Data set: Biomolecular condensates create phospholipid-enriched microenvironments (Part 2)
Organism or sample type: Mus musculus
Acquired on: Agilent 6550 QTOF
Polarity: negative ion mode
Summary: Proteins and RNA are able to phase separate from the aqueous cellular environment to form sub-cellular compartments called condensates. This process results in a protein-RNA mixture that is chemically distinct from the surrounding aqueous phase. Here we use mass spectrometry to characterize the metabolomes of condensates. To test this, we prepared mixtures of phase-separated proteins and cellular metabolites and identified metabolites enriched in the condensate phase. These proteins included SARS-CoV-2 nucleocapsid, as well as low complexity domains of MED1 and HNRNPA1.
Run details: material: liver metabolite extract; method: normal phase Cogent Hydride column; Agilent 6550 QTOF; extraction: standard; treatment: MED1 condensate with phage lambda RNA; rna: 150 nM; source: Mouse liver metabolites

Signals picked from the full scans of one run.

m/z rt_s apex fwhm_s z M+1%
457.882 1380 9.7e3 32 - -
242.963 1380 9.4e3 13 - -
761.810 1380 8.3e3 13 - -
508.380 1380 7.5e3 18 - -
658.837 1380 7.4e3 12 - -
426.386 1380 6.8e3 7 - -
173.958 1381 4.2e4 252 - -
383.904 1381 2.4e4 101 - -
479.872 1381 1.9e4 69 - -
662.837 1381 1.4e4 71 - -
716.828 1381 8.1e3 26 - -
317.893 1381 7.4e3 13 - -
523.890 1381 7.2e3 10 - -
715.828 1381 6.4e3 12 - -
453.892 1382 3.1e4 114 - -
407.940 1382 3.1e4 131 - -
606.862 1382 2.2e4 92 - -
456.888 1382 2.1e4 90 - -
768.812 1382 1.3e4 66 - -
508.881 1382 1.2e4 68 - -
674.822 1382 1.1e4 46 - -
134.993 1382 9.5e3 23 - -
767.813 1382 8.4e3 22 - -
201.990 1382 8.0e3 25 - -
435.888 1382 7.6e3 21 - -
187.974 1383 2.8e4 145 - -
604.862 1383 2.5e4 99 - -
667.832 1383 2.2e4 80 - -
392.929 1383 1.8e4 100 - -
710.836 1383 1.7e4 83 1 56
492.369 1383 1.6e4 69 2 91
613.853 1383 1.5e4 86 - -
559.865 1383 1.5e4 72 - -
304.963 1383 1.2e4 78 - -
810.816 1383 1.2e4 75 - -
502.883 1383 1.1e4 51 - -
635.836 1383 9.9e3 38 - -
799.801 1383 9.8e3 29 - -
481.889 1383 9.6e3 32 - -
669.832 1383 8.8e3 35 - -
916.785 1383 8.6e3 11 - -
643.838 1383 8.4e3 16 - -
347.936 1383 8.3e3 7 - -
656.337 1383 8.2e3 24 - -
406.379 1383 7.5e3 8 - -
617.883 1383 7.1e3 8 - -
366.928 1384 2.7e4 116 - -
569.848 1384 1.5e4 85 - -
439.925 1384 1.3e4 12 - -
397.917 1384 1.2e4 24 - -
658.335 1384 9.9e3 25 - -
554.866 1384 8.8e3 29 - -
340.897 1384 8.1e3 12 - -
274.883 1384 7.4e3 12 - -
608.859 1384 7.1e3 12 - -
469.883 1384 7.1e3 9 - -
487.375 1384 6.3e3 11 - -
174.956 1385 4.0e4 254 - -
168.964 1385 3.2e4 169 - -
679.848 1385 1.3e4 75 - -
502.373 1385 1.1e4 53 - -
398.865 1385 1.0e4 50 - -
689.835 1385 1.0e4 63 - -
419.377 1385 8.0e3 14 - -
467.908 1385 7.3e3 15 - -
759.812 1385 6.7e3 5 - -
198.955 1386 4.5e4 375 - -
406.903 1386 4.0e4 157 - -
156.003 1386 2.7e4 252 - -
136.992 1386 1.8e4 114 - -
812.811 1386 1.2e4 68 - -
615.849 1386 1.1e4 51 - -
360.902 1386 8.8e3 39 - -
620.870 1386 8.7e3 20 - -
700.819 1386 7.9e3 15 - -
918.784 1386 7.8e3 22 - -
170.019 1386 7.6e3 18 - -
162.984 1386 6.6e3 10 - -
706.842 1387 2.3e4 101 1 72
531.358 1387 1.2e4 55 - -
354.909 1387 8.7e3 30 - -
434.391 1387 8.6e3 16 - -
750.807 1387 7.4e3 18 - -
285.989 1388 2.9e4 83 - -
510.877 1388 1.9e4 99 - -
314.055 1388 1.1e4 75 - -
980.017 1388 8.2e3 21 - -
529.886 1389 1.2e4 84 - -
422.951 1389 1.1e4 78 - -
709.322 1389 1.0e4 37 - -
681.844 1389 8.2e3 29 - -
318.979 1389 6.3e3 7 - -
631.862 1390 9.9e3 76 - -
261.956 1390 9.6e3 56 - -
378.944 1391 2.4e4 114 - -
409.937 1391 2.0e4 104 - -
532.862 1391 9.1e3 21 - -
464.924 1392 7.0e3 20 - -
426.903 1393 1.4e4 69 - -
526.891 1393 9.9e3 40 - -
255.233 1393 7.7e3 20 - -
611.856 1395 8.9e3 20 - -
616.879 1396 1.2e4 76 - -
793.809 1396 7.9e3 26 - -
619.871 1396 7.4e3 23 - -
439.926 1397 1.2e4 56 - -
584.854 1397 7.1e3 8 - -
157.001 1399 1.6e4 103 - -
339.899 1399 1.4e4 51 - -
317.046 1400 8.4e3 33 - -
272.089 1400 7.4e3 19 - -
419.920 1401 1.5e4 94 - -
615.886 1402 1.1e4 63 - -
397.915 1403 1.1e4 42 - -
95.980 1404 7.9e3 34 - -
294.944 1405 1.2e4 73 - -
646.873 1405 7.8e3 19 - -
156.021 1406 1.2e4 41 - -
449.908 1407 1.3e4 8 - -
377.911 1409 7.5e3 11 - -
42.002 1410 1.0e4 68 - -
123.043 1411 8.7e3 26 - -
339.925 1412 8.9e3 46 - -
524.891 1412 8.8e3 72 - -
481.888 1412 6.7e3 9 - -
344.939 1416 2.3e4 44 - -
527.890 1416 2.3e4 116 - -
90.986 1416 1.0e4 60 - -
331.919 1416 1.0e4 80 - -
543.898 1416 9.7e3 45 - -
513.905 1419 8.2e3 25 - -
554.360 1419 8.1e3 6 - -
366.890 1419 9.8e3 11 - -
632.860 1421 9.7e3 74 - -
487.050 1422 1.4e4 87 - -
526.893 1423 9.8e3 37 - -
464.924 1423 8.4e3 19 - -
376.395 1424 7.6e3 8 - -
646.874 1424 6.9e3 12 - -
329.924 1425 1.0e4 75 - -
163.988 1425 6.6e3 7 - -
330.920 1426 3.4e4 160 - -
343.005 1426 1.5e4 90 - -
214.968 1426 1.1e4 70 - -
199.955 1426 7.2e3 8 - -
423.917 1427 3.2e4 154 - -
318.942 1427 1.8e4 105 - -
405.904 1429 2.8e4 144 - -
438.929 1429 2.8e4 138 - -
528.887 1429 2.5e4 128 - -
226.987 1429 2.2e4 154 - -
341.003 1429 1.5e4 88 - -
303.929 1430 3.0e4 165 - -
201.990 1430 7.7e3 11 - -
215.068 1431 4.0e4 118 - -
329.964 1431 1.5e4 93 - -
463.925 1431 7.1e3 8 - -
285.983 1432 2.6e4 90 - -
420.918 1432 2.1e4 119 - -
332.914 1432 1.8e4 105 - -
541.905 1432 1.4e4 94 - -
211.974 1432 1.4e4 95 - -
168.989 1433 1.2e4 69 - -
289.268 1433 9.7e3 5 - -
317.945 1434 2.4e4 130 - -
255.981 1434 8.1e3 26 - -
505.061 1435 9.7e3 68 - -
980.016 1435 8.0e3 19 - -
452.944 1436 1.0e4 74 - -
346.936 1437 3.5e4 188 1 24
449.906 1437 1.4e4 52 - -
233.078 1439 3.1e4 107 - -
299.991 1439 8.7e3 17 - -
508.881 1439 8.1e3 6 - -
422.919 1440 1.3e4 91 - -
344.940 1441 2.5e4 69 - -
200.953 1441 1.3e4 89 - -
163.988 1441 8.6e3 16 - -
615.885 1442 8.6e3 6 - -
345.999 1443 3.9e4 191 - -
162.983 1443 9.8e3 56 - -
261.110 1443 9.4e3 41 - -
450.908 1444 1.5e4 95 - -
390.938 1444 9.0e3 45 - -
330.960 1446 2.9e4 168 - -
360.951 1447 2.3e4 153 - -
315.948 1448 4.6e4 178 - -
1034.991 1449 1.7e4 88 - -
61.017 1450 1.5e4 101 - -
197.958 1450 1.3e4 85 - -
345.939 1452 2.6e4 155 - -
242.963 1452 1.3e4 48 - -
270.994 1452 1.2e4 88 - -
359.955 1456 1.6e4 104 - -
119.035 1459 1.5e4 100 - -
300.977 1461 1.6e4 106 - -
120.977 1461 1.5e4 97 - -
256.978 1479 1.8e4 113 - -
68.996 1481 1.9e4 123 - -
244.984 1482 1.7e4 122 - -
